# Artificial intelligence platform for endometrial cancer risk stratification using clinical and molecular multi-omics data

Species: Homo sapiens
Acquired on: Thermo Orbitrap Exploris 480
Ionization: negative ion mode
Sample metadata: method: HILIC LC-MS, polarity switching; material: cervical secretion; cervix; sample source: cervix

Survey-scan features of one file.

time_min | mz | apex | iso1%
2.67 | 857.600 | 2.0e5 | -
2.67 | 93.617 | 1.6e5 | -
2.68 | 874.490 | 6.8e5 | 58
2.68 | 720.497 | 5.2e5 | 42
2.68 | 831.586 | 3.6e5 | -
2.68 | 93.393 | 3.6e5 | -
2.68 | 900.495 | 3.3e5 | -
2.68 | 85.283 | 2.4e5 | -
2.68 | 786.507 | 2.4e5 | -
2.68 | 93.505 | 1.6e5 | -
2.68 | 810.528 | 1.5e5 | -
2.69 | 802.551 | 1.9e6 | 51
2.69 | 752.559 | 1.8e6 | 44
2.69 | 796.586 | 9.4e5 | 49
2.69 | 832.587 | 4.3e5 | -
2.69 | 890.463 | 4.1e5 | 62
2.69 | 1052.014 | 3.7e5 | -
2.69 | 303.980 | 2.3e5 | -
2.69 | 839.337 | 2.0e5 | -
2.69 | 821.806 | 1.7e5 | -
2.70 | 724.526 | 1.3e6 | 42
2.70 | 726.544 | 1.2e6 | 57
2.70 | 79.957 | 1.2e6 | -
2.70 | 814.514 | 1.1e6 | 47
2.70 | 788.524 | 9.1e5 | 43
2.70 | 90.727 | 7.5e5 | -
2.70 | 300.031 | 7.0e5 | -
2.70 | 85.172 | 5.5e5 | -
2.70 | 90.838 | 3.6e5 | -
2.70 | 345.229 | 2.4e5 | -
2.70 | 477.262 | 2.3e5 | -
2.70 | 782.605 | 2.1e5 | -
2.70 | 779.778 | 1.9e5 | -
2.70 | 243.054 | 1.9e5 | -
2.70 | 90.949 | 1.8e5 | -
2.71 | 89.024 | 2.6e6 | -
2.71 | 804.567 | 2.1e6 | 41
2.71 | 764.524 | 1.8e6 | 48
2.71 | 754.575 | 1.6e6 | -
2.71 | 102.020 | 1.2e6 | -
